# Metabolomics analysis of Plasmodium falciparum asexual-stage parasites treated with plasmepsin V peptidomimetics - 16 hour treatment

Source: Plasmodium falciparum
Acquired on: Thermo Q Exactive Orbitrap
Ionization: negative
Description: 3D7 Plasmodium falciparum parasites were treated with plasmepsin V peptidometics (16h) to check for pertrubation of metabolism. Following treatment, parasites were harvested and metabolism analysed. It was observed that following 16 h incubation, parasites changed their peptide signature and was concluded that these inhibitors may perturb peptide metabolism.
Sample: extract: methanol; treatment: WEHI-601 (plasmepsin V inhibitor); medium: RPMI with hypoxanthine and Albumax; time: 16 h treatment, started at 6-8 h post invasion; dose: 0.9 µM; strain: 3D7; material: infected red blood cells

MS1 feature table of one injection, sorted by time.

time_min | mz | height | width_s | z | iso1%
4.11 | 381.204 | 1.4e5 | 23 | - | -
4.11 | 616.472 | 1.4e5 | 14 | - | -
4.11 | 213.150 | 1.1e5 | 11 | - | -
4.11 | 597.308 | 6.0e4 | 11 | - | -
4.12 | 169.087 | 3.5e5 | 17 | - | -
4.12 | 254.103 | 2.3e5 | 12 | - | -
4.12 | 1010.520 | 1.6e5 | 6 | - | -
4.12 | 193.124 | 1.5e5 | 22 | - | -
4.12 | 387.157 | 1.4e5 | 8 | - | -
4.12 | 867.563 | 1.4e5 | 21 | - | -
4.12 | 826.519 | 1.4e5 | 13 | - | -
4.12 | 90.061 | 1.3e5 | 10 | - | -
4.12 | 462.869 | 1.3e5 | 6 | - | -
4.12 | 389.877 | 1.3e5 | 9 | - | -
4.12 | 620.356 | 1.1e5 | 16 | - | -
4.12 | 85.173 | 6.1e4 | 16 | - | -
4.14 | 169.123 | 2.7e5 | 19 | - | -
4.14 | 592.323 | 1.1e5 | 15 | - | -
4.14 | 817.545 | 1.0e5 | 14 | - | -
4.15 | 268.083 | 2.0e5 | 11 | - | -
4.15 | 620.398 | 1.3e5 | 11 | - | -
4.15 | 371.125 | 1.2e5 | 6 | - | -
4.15 | 195.139 | 1.1e5 | 7 | - | -
4.15 | 814.536 | 6.1e4 | 13 | - | -
4.17 | 247.134 | 2.0e5 | 13 | - | -
4.17 | 238.109 | 1.3e5 | 30 | - | -
4.17 | 538.516 | 1.2e5 | 7 | - | -
4.17 | 206.163 | 1.2e5 | 9 | - | -
4.17 | 887.564 | 1.1e5 | 8 | - | -
4.17 | 689.497 | 5.9e4 | 12 | - | -
4.18 | 227.129 | 2.7e5 | 18 | - | -
4.18 | 311.654 | 1.4e5 | 10 | - | -
4.18 | 319.164 | 1.1e5 | 5 | - | -
4.18 | 571.289 | 9.4e4 | 9 | - | -
4.20 | 225.113 | 1.9e5 | 31 | - | -
4.20 | 188.957 | 1.0e5 | 6 | - | -
4.20 | 785.545 | 9.4e4 | 8 | - | -
4.20 | 299.150 | 9.0e4 | 11 | - | -
4.21 | 139.113 | 1.2e5 | 10 | - | -
4.21 | 932.586 | 1.0e5 | 16 | - | -
